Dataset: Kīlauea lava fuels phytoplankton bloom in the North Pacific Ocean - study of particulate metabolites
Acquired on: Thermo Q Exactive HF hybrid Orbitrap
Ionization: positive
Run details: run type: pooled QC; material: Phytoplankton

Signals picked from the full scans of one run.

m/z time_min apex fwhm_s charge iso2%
307.0838 4.96 4.7e4 4 - -
328.0630 4.96 4.7e4 4 - -
203.0840 4.96 4.5e4 3 - -
318.0343 4.96 4.2e4 4 - -
290.1034 4.96 3.9e4 3 - -
123.0967 4.96 3.9e4 3 - -
283.0972 4.96 3.7e4 3 - -
150.5516 4.97 8.6e4 3 - -
132.0778 4.97 7.4e4 4 - -
292.0921 4.97 5.0e4 4 - -
305.0748 4.97 3.8e4 3 - -
171.0648 4.97 9.1e4 3 - -
102.0411 4.97 5.2e4 19 - -
175.1168 4.97 3.5e4 3 - -
179.0896 4.98 4.0e4 4 - -
95.0496 4.99 7.1e5 4 - -
595.4057 5.00 8.7e4 2 1 -
111.5380 5.00 4.5e4 10 - -
111.0808 5.00 3.6e4 71 - -
188.5634 5.00 1.8e5 4 - -
608.3856 5.01 2.1e5 3 1 -
313.1547 5.01 5.8e4 3 - -
156.9907 5.02 2.5e5 4 - -
158.0029 5.02 6.0e5 36 - -
550.3259 5.02 8.9e4 2 1 -
102.0275 5.03 5.0e4 6 - -
144.9708 5.03 3.6e4 4 - -
111.5222 5.04 6.6e4 13 - -
94.5467 5.04 1.3e5 8 - -
95.0497 5.05 6.9e5 1 - -
222.6058 5.05 5.3e4 8 - -
263.1109 5.05 3.7e4 2 - -
94.5460 5.06 1.6e5 7 - -
309.2272 5.08 4.1e4 7 - -
188.5634 5.09 1.8e5 2 - -
622.3645 5.09 6.1e4 2 - -
95.0496 5.11 7.2e5 3 - -
249.1535 5.11 4.2e4 3 - -
245.1384 5.13 1.6e5 3 - -
227.1278 5.13 8.9e4 2 - -
280.1756 5.13 3.5e4 3 - -
99.0140 5.14 3.7e4 2 - -
285.1309 5.14 3.6e4 3 - -
95.0496 5.14 7.2e5 3 - -
171.1013 5.14 6.0e4 2 - -
195.0813 5.15 2.1e5 6 - -
227.9828 5.16 2.1e5 510 - -
309.1122 5.16 1.1e5 3 - -
175.5730 5.16 8.6e4 3 - -
221.0597 5.16 7.1e4 3 - -
211.0941 5.16 4.7e4 2 - -
155.0597 5.16 1.1e5 3 - -
268.0856 5.16 9.4e4 3 - -
189.1121 5.16 8.7e4 3 - -
172.9963 5.16 3.8e4 16 - -
111.0206 5.17 6.2e5 4 - -
144.9941 5.17 3.6e4 13 - -
99.0139 5.18 3.8e4 4 - -
102.0260 5.18 5.1e4 12 - -
222.6045 5.19 5.0e4 8 - -
188.5634 5.20 2.1e5 9 - -
94.5472 5.20 9.3e4 22 - -
141.9833 5.20 6.9e4 3 - -
135.1017 5.20 3.7e4 129 - -
652.4118 5.20 9.6e4 3 1 -
95.0496 5.21 6.6e5 2 - -
326.7093 5.21 3.6e4 3 - -
172.9961 5.21 3.5e4 9 - -
335.2225 5.21 4.8e4 3 - -
95.0496 5.23 6.6e5 1 - -
551.3794 5.23 3.8e4 2 - -
594.3518 5.23 6.3e4 2 - -
141.9834 5.23 5.9e4 10 - -
102.0274 5.25 7.2e4 4 - -
173.9593 5.25 3.5e4 16 - -
95.0496 5.26 6.6e5 3 - -
111.0206 5.26 5.7e5 11 - -
156.9907 5.26 2.6e5 12 - -
188.5634 5.26 2.0e5 8 - -
130.0081 5.28 3.3e5 182 - -
120.0238 5.28 2.1e5 4 - -
111.5222 5.28 5.8e4 14 - -
666.3910 5.28 3.9e4 2 - -
94.5460 5.29 1.4e5 25 - -
418.1763 5.29 5.9e4 4 - -
156.9907 5.30 2.5e5 5 - -
252.0907 5.30 4.0e4 7 - -
99.0140 5.30 3.6e4 2 - -
158.0029 5.32 5.2e5 8 - -
184.1332 5.32 1.2e5 3 - -
202.1437 5.32 9.0e4 3 - -
120.0238 5.33 2.2e5 5 - -
95.0496 5.34 6.0e5 5 - -
603.4106 5.34 4.4e4 2 - -
150.0852 5.34 3.6e4 4 - -
183.9886 5.34 6.8e4 88 - -
149.0598 5.35 2.7e5 3 1 -
233.0785 5.35 1.5e5 3 - -
211.0965 5.35 8.0e4 3 - -
139.1118 5.35 6.5e4 8 - -
105.0339 5.35 5.6e4 3 - -
102.0410 5.36 6.0e4 24 - -
158.9861 5.37 1.2e5 508 - -
357.2358 5.37 7.1e4 3 - -
348.7226 5.37 4.5e4 3 - -
123.0458 5.38 1.1e5 38 - -
95.0496 5.39 5.3e5 1 - -
99.0141 5.39 3.7e4 6 - -
111.0206 5.41 5.8e5 2 - -
463.2298 5.41 6.3e4 2 - -
317.1497 5.41 6.1e4 4 - -
102.0274 5.41 5.8e4 5 - -
158.0029 5.41 5.4e5 11 - -
638.3780 5.41 3.6e4 2 - -
151.0915 5.42 1.3e5 3 - -
120.0238 5.42 2.1e5 14 - -
141.9835 5.43 5.1e4 6 - -
111.0206 5.43 5.6e5 2 - -
191.1642 5.44 3.6e4 4 - -
373.2334 5.44 3.6e4 2 - -
213.1461 5.45 5.0e4 4 - -
147.0663 5.45 4.3e4 3 - -
172.9962 5.45 3.5e4 15 - -
281.1748 5.46 1.0e5 3 - -
296.9708 5.46 7.4e4 190 - -
364.2253 5.46 4.7e4 2 - -
95.0496 5.46 6.3e5 5 - -
188.5634 5.46 2.1e5 8 - -
111.0206 5.47 5.6e5 3 - -
316.1755 5.47 1.7e5 3 1 -
344.2068 5.47 1.2e5 3 1 -
222.6053 5.47 5.4e4 4 - -
321.1309 5.47 3.9e4 2 - -
183.1016 5.47 3.7e4 7 - -
156.9906 5.48 2.6e5 6 - -
299.1618 5.49 5.7e4 3 - -
141.9834 5.52 5.7e4 6 - -
95.0496 5.53 6.2e5 6 - -
111.0206 5.53 6.0e5 5 - -
188.5634 5.54 2.0e5 3 - -
222.6053 5.54 5.4e4 6 - -
585.4002 5.55 1.3e5 2 1 -
330.1875 5.55 4.4e4 2 - -
156.9907 5.55 2.5e5 4 - -
123.0458 5.56 1.3e5 10 - -
193.1275 5.57 6.2e4 3 - -
167.5484 5.57 5.9e4 3 - -
101.9847 5.58 1.0e5 365 - -
148.1059 5.58 6.8e4 4 - -
158.0029 5.59 5.3e5 3 - -
386.2386 5.59 5.6e4 2 - -
141.9834 5.60 5.4e4 4 - -
327.2006 5.60 3.5e4 7 - -
94.5465 5.62 1.3e5 4 - -
339.1581 5.62 8.4e4 3 - -
222.6063 5.62 5.4e4 2 - -
156.9907 5.62 2.5e5 7 - -
296.1412 5.62 4.4e4 3 - -
340.1644 5.62 3.6e4 3 - -
102.0416 5.63 6.0e4 5 - -
158.0029 5.64 5.1e5 3 - -
111.0206 5.64 6.0e5 5 - -
182.1540 5.64 4.6e4 2 - -
99.0141 5.65 3.6e4 10 - -
169.0088 5.66 6.3e4 122 - -
95.0496 5.66 5.2e5 7 - -
249.0952 5.66 2.0e5 2 - -
102.0274 5.66 6.3e4 7 - -
243.0878 5.66 5.2e4 3 - -
222.6073 5.66 4.5e4 2 - -
839.5364 5.69 5.3e4 2 - -
439.2454 5.69 3.5e4 1 - -
255.2179 5.69 1.1e5 3 - -
453.3437 5.69 3.5e4 3 - -
175.0358 5.70 3.5e4 3 - -
94.5460 5.71 1.6e5 10 - -
297.1809 5.71 4.3e4 3 - -
156.9906 5.73 2.5e5 3 - -
222.6054 5.73 5.4e4 5 - -
299.2202 5.74 4.8e4 2 - -
111.5221 5.75 5.9e4 5 - -
102.0414 5.76 5.8e4 9 - -
141.9835 5.76 5.6e4 10 - -
172.9962 5.76 3.6e4 15 - -
188.5634 5.76 2.0e5 10 - -
184.0030 5.77 1.2e5 461 - -
292.7227 5.78 7.4e4 3 - -
95.0496 5.78 5.4e5 4 - -
156.9907 5.78 2.5e5 4 - -
229.1435 5.78 5.2e4 2 - -
158.0029 5.79 5.2e5 9 - -
188.5634 5.80 2.0e5 2 - -
94.5463 5.81 1.5e5 8 - -
102.0916 5.81 7.3e4 2 - -
95.0496 5.81 5.2e5 2 - -
348.7729 5.81 3.8e4 2 - -
487.2187 5.82 4.0e4 2 - -
141.9835 5.83 5.5e4 5 - -
214.9859 5.83 3.7e4 6 - -
95.0496 5.84 4.8e5 2 - -
